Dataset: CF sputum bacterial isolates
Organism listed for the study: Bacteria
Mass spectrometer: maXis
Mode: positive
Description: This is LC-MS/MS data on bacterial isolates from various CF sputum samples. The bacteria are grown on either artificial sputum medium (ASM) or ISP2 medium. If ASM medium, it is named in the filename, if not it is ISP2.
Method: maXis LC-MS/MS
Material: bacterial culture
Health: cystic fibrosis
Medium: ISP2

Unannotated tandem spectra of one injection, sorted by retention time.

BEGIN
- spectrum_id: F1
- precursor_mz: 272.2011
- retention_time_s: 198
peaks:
44.9252 70, 103.0469 88, 111.1437 81, 130.0625 82, 132.0739 85, 133.0474 89,
139.1306 68, 149.9186 71, 155.9876 74, 159.0609 999, 160.0688 81, 160.0882 80,
163.0928 77, 163.1869 74, 164.8712 71, 168.0748 155, 171.0570 85, 172.0702 300,
173.0730 153, 175.0585 75, 175.0878 71, 181.2007 94, 184.0690 398, 185.0768 297,
186.0836 199, 187.0812 73, 195.0671 89, 198.0853 114, 224.7715 73, 227.0979 74,
256.1660 77, 256.2615 71, 257.0265 77, 260.0006 135, 270.1156 70, 270.1845 272
END

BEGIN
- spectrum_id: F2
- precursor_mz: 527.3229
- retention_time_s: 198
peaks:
92.0331 444, 111.0347 462, 112.0791 435, 154.1257 435, 166.0767 481, 167.0782 518,
175.1142 481, 187.0509 472, 197.1232 518, 208.1279 472, 211.1250 509, 214.0391 601,
225.1147 564, 231.1185 611, 279.0877 462, 279.1143 472, 326.1071 509, 326.2041 481,
329.1898 509, 339.1330 500, 349.1498 546, 357.1828 999, 361.2005 435, 371.1407 462,
372.0689 500, 374.0248 435, 387.1042 592, 396.1916 537, 401.2847 444, 410.3264 453,
424.1762 527, 443.2221 527, 489.2390 462, 502.2447 490, 523.3376 472, 525.1917 601
END

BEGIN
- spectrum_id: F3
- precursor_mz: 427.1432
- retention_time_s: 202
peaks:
138.1250 45, 203.0591 43, 205.1283 44, 225.0592 999, 226.0633 143, 227.1497 40,
243.0629 53, 244.1657 320, 245.0646 58, 245.1686 126
END

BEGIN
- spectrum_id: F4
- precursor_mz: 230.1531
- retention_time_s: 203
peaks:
50.0787 132, 69.9006 99, 115.9930 122, 130.0570 249, 131.9690 155, 133.0673 249,
134.0525 99, 144.0432 140, 146.0561 231, 150.9977 91, 158.9904 84, 159.0626 999,
160.0635 261, 161.0699 109, 162.0658 119, 171.0235 112, 171.0600 124, 172.0699 76,
173.0748 188, 177.0365 84, 177.0577 140, 177.9776 81, 180.9682 96, 181.0351 86,
184.0701 104, 188.0595 74, 188.1332 137, 190.0291 119, 198.0774 183, 201.0652 172,
210.9537 91, 212.0938 155, 216.0469 101, 224.0031 112, 224.8944 142, 230.1505 411
END

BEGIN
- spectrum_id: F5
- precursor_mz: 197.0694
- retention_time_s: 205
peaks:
45.9621 104, 66.0312 104, 68.0924 134, 95.0060 134, 101.0871 126, 101.9411 107,
106.0211 107, 120.0346 118, 125.0364 137, 126.9658 142, 129.0413 123, 130.0559 123,
135.9758 115, 139.0181 142, 140.0404 147, 144.0401 150, 152.0359 187, 152.9449 139,
155.0535 112, 156.0710 121, 158.0533 139, 159.0620 410, 159.1106 121, 167.0655 104,
168.0618 284, 169.0695 908, 169.1292 161, 170.0645 153, 171.0471 131, 172.0657 150,
178.9741 161, 179.0501 493, 180.0592 123, 184.0689 999, 195.0923 131, 197.0727 185
END

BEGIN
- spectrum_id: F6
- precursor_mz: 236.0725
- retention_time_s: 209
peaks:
79.0342 374, 100.9870 258, 103.0307 299, 116.0419 428, 117.0472 75, 130.0556 285,
134.0498 313, 138.0133 279, 141.8946 211, 144.0372 326, 158.0578 999, 159.0637 360,
160.0617 279, 161.0638 285, 172.0743 619, 173.0716 306, 174.0913 217, 176.0658 245,
186.0779 231, 186.1783 279, 188.0671 306, 189.0698 496, 189.1409 347, 190.0807 306,
200.8812 292, 201.0589 285, 202.0390 190, 208.0928 367, 211.0198 313, 222.0829 408
END

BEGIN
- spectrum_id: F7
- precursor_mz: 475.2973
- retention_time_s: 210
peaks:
108.1436 500, 120.0715 500, 127.0957 379, 150.0087 481, 176.0182 444, 198.1244 546,
207.1129 435, 214.9014 481, 215.1231 462, 218.2099 500, 219.1514 481, 219.2132 379,
227.0980 453, 235.1709 481, 240.1859 999, 258.1471 426, 266.1454 462, 270.9086 426,
279.1274 407, 290.1468 611, 294.1191 435, 295.1568 416, 303.0293 500, 337.1425 518,
345.9486 398, 353.1275 546, 356.1811 490, 360.1082 435, 371.1596 490, 380.9709 481,
381.1263 509, 421.9251 472, 432.0963 416, 438.2388 407, 451.1904 500, 459.1363 444
END

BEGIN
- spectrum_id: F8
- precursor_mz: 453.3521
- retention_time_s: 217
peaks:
145.0282 136, 154.1476 116, 182.1459 245, 185.0775 124, 194.9611 142, 199.1776 250,
211.1696 134, 215.1288 131, 223.0849 118, 224.0892 147, 226.0975 108, 227.0558 147,
227.1696 999, 228.1741 309, 229.1713 126, 243.0991 129, 245.0698 121, 248.0460 162,
270.1814 139, 272.1919 265, 280.8949 142, 296.9503 134, 297.0909 113, 301.1202 144,
304.9890 118, 308.7566 175, 319.0279 160, 321.1244 134, 338.1548 129, 340.0490 121,
340.1114 129, 341.1138 113, 362.1041 124, 378.8842 134, 392.0672 131, 451.1477 111
END

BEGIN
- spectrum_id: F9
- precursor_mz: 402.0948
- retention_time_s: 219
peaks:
61.9521 279, 159.1808 279, 175.9366 244, 183.1046 236, 183.9860 244, 185.1618 196,
197.0667 310, 198.0658 288, 203.0586 218, 206.0350 214, 210.0765 497, 211.0802 999,
212.0788 222, 213.0332 253, 213.1087 209, 218.0514 262, 233.0615 209, 235.0674 249,
240.9762 227, 241.0378 646, 243.0840 209, 246.9207 188, 259.0656 218, 261.0034 205,
270.0778 270, 287.1151 262, 293.0485 192, 296.1492 183, 300.0687 231, 301.9258 209,
316.9849 249, 319.1529 257, 355.9916 262, 356.1026 244, 387.1121 196, 399.3104 188
END

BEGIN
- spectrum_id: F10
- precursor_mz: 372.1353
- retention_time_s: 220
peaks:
96.0717 303, 104.9849 344, 116.0442 296, 121.0744 303, 123.0749 407, 134.8829 331,
144.0740 310, 148.1093 289, 149.0430 324, 179.0006 282, 180.0563 303, 183.0885 303,
200.1405 331, 207.0816 441, 210.0737 999, 211.0810 854, 242.0677 386, 247.0865 407,
252.0810 358, 253.0897 289, 264.0725 338, 270.0288 344, 272.1946 351, 273.1963 365,
274.1837 344, 277.1104 331, 278.9350 324, 301.0898 296, 307.3291 496, 327.1212 455,
331.1856 310, 341.0999 413, 353.1092 310, 355.1122 289, 358.1067 351, 372.1388 324
END

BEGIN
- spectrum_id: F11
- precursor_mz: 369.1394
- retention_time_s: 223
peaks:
103.0490 335, 147.1107 293, 167.0655 239, 174.9406 341, 181.0991 299, 182.0777 233,
184.1427 335, 194.0016 293, 198.0659 353, 210.0780 329, 211.0824 999, 215.1410 287,
219.0192 275, 221.1000 275, 232.1968 347, 242.0585 275, 242.1514 269, 246.0494 359,
263.1713 275, 272.1943 329, 275.1500 293, 277.0873 245, 286.1082 317, 292.0754 227,
299.0256 257, 313.0654 239, 317.1021 293, 322.0244 233, 322.1030 275, 324.1200 341,
325.0950 341, 330.1872 263, 341.1331 263, 349.1427 233, 367.2108 233, 369.1351 263
END

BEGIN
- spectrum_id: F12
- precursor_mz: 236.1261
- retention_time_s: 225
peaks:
120.0742 999, 121.0722 151, 122.0770 228, 130.0558 129, 130.1034 44, 132.0396 191,
162.1009 73, 163.0243 121, 197.0060 206, 215.9881 162, 218.0426 209, 228.9279 213
END

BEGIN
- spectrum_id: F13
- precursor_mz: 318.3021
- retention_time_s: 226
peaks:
102.0797 180, 103.0914 195, 123.0506 187, 150.0307 162, 150.1160 206, 158.1432 118,
159.0661 275, 160.0329 228, 163.1081 220, 186.0916 180, 193.1129 51, 198.0808 246,
199.0807 195, 210.0872 180, 212.2324 173, 218.1072 143, 236.0965 206, 248.0287 261,
253.0105 132, 256.2598 999, 269.1826 81, 298.1349 195, 316.2131 173
END

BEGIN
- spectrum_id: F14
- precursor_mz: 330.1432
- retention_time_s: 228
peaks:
96.0756 226, 105.0257 192, 120.0782 255, 131.0551 255, 135.1141 247, 146.0222 226,
147.0578 205, 149.0527 213, 159.0498 389, 160.0531 234, 161.0639 251, 170.0748 205,
172.0317 209, 174.0863 201, 177.0521 242, 182.0776 201, 196.0577 201, 199.0864 205,
203.0778 999, 204.0904 230, 205.0510 209, 206.1436 217, 214.0538 201, 216.1168 213,
223.0865 234, 224.0891 380, 226.0895 196, 235.0950 242, 237.0606 380, 238.0603 263,
251.0523 201, 258.0292 196, 279.2175 213, 285.1028 209, 285.1397 230, 313.0547 251
END

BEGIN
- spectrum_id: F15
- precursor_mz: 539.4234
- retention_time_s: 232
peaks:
136.0662 236, 188.1436 225, 197.0645 285, 202.0420 291, 207.1159 241, 233.0796 296,
241.0873 280, 241.1151 296, 259.1744 247, 266.1456 489, 267.1573 340, 267.2080 252,
270.1772 615, 282.1439 241, 288.2007 274, 296.2538 999, 297.2629 296, 298.2122 269,
298.2567 258, 309.1313 241, 334.1283 313, 340.2697 241, 343.4259 241, 353.6625 318,
356.1701 340, 369.1961 269, 370.0682 274, 409.9717 247, 421.1942 274, 437.1984 252,
449.0464 230, 472.2182 225, 494.7287 291, 512.9440 263, 517.0889 313, 526.1221 230
END

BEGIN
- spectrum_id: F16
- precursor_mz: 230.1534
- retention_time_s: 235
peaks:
77.0166 72, 88.0496 62, 101.1231 51, 124.9805 53, 130.0602 62, 131.0606 58,
136.1382 49, 146.0582 72, 154.0590 83, 158.0543 105, 159.0613 999, 159.1431 77,
160.0669 236, 168.0750 45, 171.0570 55, 172.0684 342, 173.0776 172, 174.0757 42,
178.9580 49, 178.9979 45, 179.0565 51, 182.0668 46, 184.0697 42, 185.0752 66,
186.0869 86, 199.1228 61, 200.1039 47, 206.9070 42, 210.0670 65, 215.0533 78,
228.1338 59
END

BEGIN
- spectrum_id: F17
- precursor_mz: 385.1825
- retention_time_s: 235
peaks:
103.9457 322, 111.0746 422, 141.9611 302, 145.0524 362, 152.0233 375, 154.1257 328,
155.0509 369, 158.0531 362, 163.9528 288, 172.0499 342, 205.1250 315, 209.0733 389,
211.0817 999, 223.0797 663, 224.0891 295, 225.0819 355, 239.0897 295, 255.1062 322,
263.1001 308, 267.0845 322, 267.9469 355, 269.0847 308, 276.1440 348, 284.9280 476,
285.0993 590, 285.1631 362, 285.9438 362, 288.1105 315, 300.1549 342, 301.1191 375,
317.0486 389, 329.1430 395, 355.1046 308, 359.2369 369, 367.1651 523, 368.1762 382
END

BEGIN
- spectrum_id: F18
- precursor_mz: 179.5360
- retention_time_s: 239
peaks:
56.9695 964, 98.9460 999, 105.9124 981, 116.1513 508, 124.0479 876, 130.0353 946,
131.9709 614, 132.0807 964, 139.0296 824, 152.0430 806, 159.0201 981, 160.9730 911,
168.0233 859, 176.0104 508
END

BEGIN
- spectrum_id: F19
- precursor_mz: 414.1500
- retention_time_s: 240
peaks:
46.9344 551, 47.0013 440, 77.0743 330, 115.0433 378, 119.0752 999, 120.0760 346,
164.0701 393, 169.0566 433, 173.0744 330, 201.0874 472, 223.0805 385, 251.0806 338,
254.1131 370, 263.1195 338, 267.1171 338, 279.1576 338, 283.9315 354, 284.9851 330,
286.0643 393, 296.0876 440, 301.1174 433, 313.1075 519, 330.1220 385, 330.9792 330,
333.1064 401, 341.0852 425, 344.0938 425, 350.0892 393, 366.1329 354, 368.0993 551,
369.1084 378, 394.1351 330, 398.0988 354, 399.0839 433, 408.1331 330, 414.1480 417
END

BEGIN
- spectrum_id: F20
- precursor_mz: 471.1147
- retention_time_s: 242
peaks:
124.9807 398, 139.0323 420, 150.0895 369, 179.1021 362, 183.0403 340, 184.8131 340,
205.1254 304, 214.1152 434, 215.0566 492, 215.1179 413, 217.1655 311, 225.0644 355,
228.0051 340, 230.1491 652, 243.0597 311, 244.1664 594, 245.1760 319, 246.1589 362,
247.0444 999, 247.8757 391, 256.1665 319, 260.1604 333, 265.0507 376, 265.9839 449,
266.0553 405, 266.1483 608, 267.1335 369, 268.2177 449, 269.0193 362, 276.1545 297,
287.1932 304, 338.0920 680, 339.1301 362, 349.1505 369, 384.8692 304, 440.9556 348
END

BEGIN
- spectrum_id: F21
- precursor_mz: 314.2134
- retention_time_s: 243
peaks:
120.9937 150, 130.0628 204, 132.0330 150, 134.0802 150, 154.9942 208, 159.0650 999,
160.0659 378, 162.8748 162, 172.0688 405, 173.0721 158, 174.0735 147, 175.0538 220,
177.0789 239, 183.0807 193, 188.0642 212, 189.0020 185, 197.0674 174, 198.0809 224,
199.0951 363, 199.1457 177, 201.1075 174, 204.0639 193, 210.0732 150, 213.1091 228,
214.1153 189, 216.1358 174, 225.1062 197, 228.0802 143, 237.0763 189, 244.1621 177,
255.0341 224, 256.2542 216, 265.0859 243, 269.1114 224, 296.2024 224, 298.3108 216
END

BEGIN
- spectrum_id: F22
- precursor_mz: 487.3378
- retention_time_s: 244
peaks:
216.1319 72, 218.1400 62, 230.1371 84, 234.0623 95, 234.1141 76, 242.1486 84,
243.1559 87, 243.1931 83, 244.1643 999, 245.1669 133, 246.2370 98, 260.1593 76,
261.0939 62, 261.1647 64, 262.1720 64, 269.0284 66, 269.1277 94, 271.1794 76,
272.2033 75, 273.2066 89, 280.8760 78, 284.2170 64, 295.1953 69, 302.0958 87,
322.9752 70, 323.0932 81, 340.0871 75, 343.0287 83, 343.1687 83, 357.9718 78,
370.2031 70, 374.0363 76, 393.0504 73, 408.2021 78, 408.8174 62, 429.8466 73
END

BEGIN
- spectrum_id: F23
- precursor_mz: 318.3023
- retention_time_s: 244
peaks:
102.0839 179, 105.0298 225, 120.0740 116, 132.0940 135, 135.0680 125, 135.1096 119,
145.1389 154, 146.0512 133, 149.0577 119, 159.0662 157, 161.0642 119, 177.9244 92,
182.0644 119, 184.0780 179, 185.0619 122, 198.0969 160, 200.0619 122, 212.2357 111,
217.0276 135, 217.1331 127, 218.1458 100, 225.0583 125, 228.2243 103, 230.2456 119,
236.8955 125, 251.1724 114, 254.9069 149, 256.2575 999, 257.2625 230, 271.0370 114,
271.1714 111, 272.1617 138, 287.1189 89, 298.2144 119, 301.1800 125, 318.2975 187
END

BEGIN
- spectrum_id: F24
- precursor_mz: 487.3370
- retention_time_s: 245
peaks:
108.1356 105, 131.0813 139, 179.0354 102, 208.0450 105, 216.1315 534, 216.1673 132,
218.1516 112, 224.0983 128, 230.1490 123, 231.0252 107, 241.0939 107, 242.1472 172,
244.1660 999, 245.1695 137, 247.2338 149, 258.9379 109, 260.1591 360, 270.1809 349,
271.1877 130, 272.1967 699, 273.2009 114, 274.2664 118, 291.6779 123, 299.0327 109,
310.1331 128, 327.9786 109, 332.1390 123, 333.7290 149, 341.2436 116, 351.0527 151,
362.8970 130, 374.0331 107, 382.2195 132, 395.2067 132, 436.3094 128, 485.2785 121
END

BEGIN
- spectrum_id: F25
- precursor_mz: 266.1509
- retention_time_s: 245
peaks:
48.0314 185, 72.0833 194, 91.0453 207, 126.0663 251, 130.0569 216, 135.0749 264,
146.0247 198, 153.0066 154, 157.9083 154, 159.0637 286, 160.0640 251, 167.1273 290,
173.0747 308, 179.0572 264, 179.1127 194, 183.0591 211, 184.0663 251, 185.0804 229,
193.1630 277, 193.9214 238, 194.0461 233, 196.0718 440, 200.1025 999, 201.0961 172,
205.1880 202, 209.0190 163, 209.0593 180, 209.1082 229, 210.0874 282, 211.0952 422,
225.0703 312, 231.0796 172, 236.9506 202, 237.1014 224, 246.0995 317, 248.0698 167
END

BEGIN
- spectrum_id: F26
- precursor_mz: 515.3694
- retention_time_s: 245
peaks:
120.0740 163, 148.0683 177, 192.9336 177, 207.0475 217, 222.0123 188, 225.1837 188,
237.0547 217, 244.1673 999, 245.1644 181, 259.0371 199, 261.1710 177, 266.0746 217,
269.0166 355, 269.0394 195, 270.1816 210, 272.1387 166, 272.1967 427, 273.2010 348,
274.1379 195, 274.2680 177, 283.1847 177, 289.1882 170, 291.0361 181, 291.2092 195,
297.2566 214, 310.9816 221, 314.0556 192, 339.0090 170, 343.1427 217, 347.1828 177,
366.4190 177, 370.0536 166, 400.1981 188, 437.1951 203, 500.1610 181, 511.0632 199
END

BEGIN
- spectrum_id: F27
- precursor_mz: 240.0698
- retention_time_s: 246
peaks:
73.9193 43, 118.0764 42, 120.0356 61, 123.8886 44, 130.0604 41, 154.0715 45,
158.0533 90, 159.0618 350, 160.0677 48, 168.0741 234, 169.0748 75, 172.0692 284,
173.0784 115, 183.0572 43, 184.0703 999, 185.0773 467, 186.0873 250, 198.0846 122,
199.0977 63
END

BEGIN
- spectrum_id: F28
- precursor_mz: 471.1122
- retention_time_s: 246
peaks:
61.0113 156, 173.0876 160, 192.1908 176, 203.0786 166, 211.0777 137, 216.1333 310,
219.2696 166, 226.1071 190, 227.1206 243, 228.1340 146, 230.1471 170, 240.0106 190,
243.0904 163, 244.1645 959, 244.2302 170, 244.9552 193, 246.1743 163, 247.0409 999,
248.0509 293, 258.1475 146, 258.1837 463, 259.1835 509, 263.0197 206, 287.1288 146,
288.1884 156, 316.9710 143, 326.8875 210, 339.2176 196, 353.0720 166, 353.1692 190,
359.0072 153, 380.2613 143, 422.1589 146, 460.0797 143, 462.2374 146, 468.3012 146
END

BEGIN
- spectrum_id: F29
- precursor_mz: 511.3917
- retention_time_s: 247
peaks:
61.9177 247, 135.1095 320, 165.0835 223, 185.0835 233, 211.0835 330, 221.0527 223,
231.0492 247, 235.1195 238, 238.0727 223, 239.0253 218, 242.1359 286, 244.1627 689,
245.1577 218, 250.1138 218, 266.1592 291, 267.1563 209, 269.0234 242, 270.1828 999,
271.1810 257, 272.1998 398, 273.1964 233, 286.1385 257, 286.1798 286, 287.1861 209,
296.2571 344, 306.0992 228, 308.1075 257, 317.0418 228, 321.1681 218, 340.0059 228,
345.1836 262, 425.0457 213, 432.1508 242, 494.7779 213, 508.2781 242, 509.2339 223
END

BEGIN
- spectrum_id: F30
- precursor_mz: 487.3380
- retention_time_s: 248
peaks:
187.1789 109, 201.1325 142, 216.1372 95, 223.1548 102, 227.1223 98, 228.1279 114,
230.0190 105, 230.1445 137, 242.1487 209, 244.1640 999, 245.1671 102, 246.2366 125,
256.1629 93, 258.1826 135, 260.1589 274, 261.1618 128, 265.9835 221, 266.1407 163,
267.1529 93, 270.1792 121, 271.0597 107, 273.0352 107, 325.0626 109, 331.1096 100,
349.0161 118, 355.0073 93, 368.8791 116, 372.1842 105, 376.0478 100, 376.8623 144,
383.8856 128, 393.8666 105, 405.8854 98, 465.2148 128, 470.1154 93, 485.2671 112
END
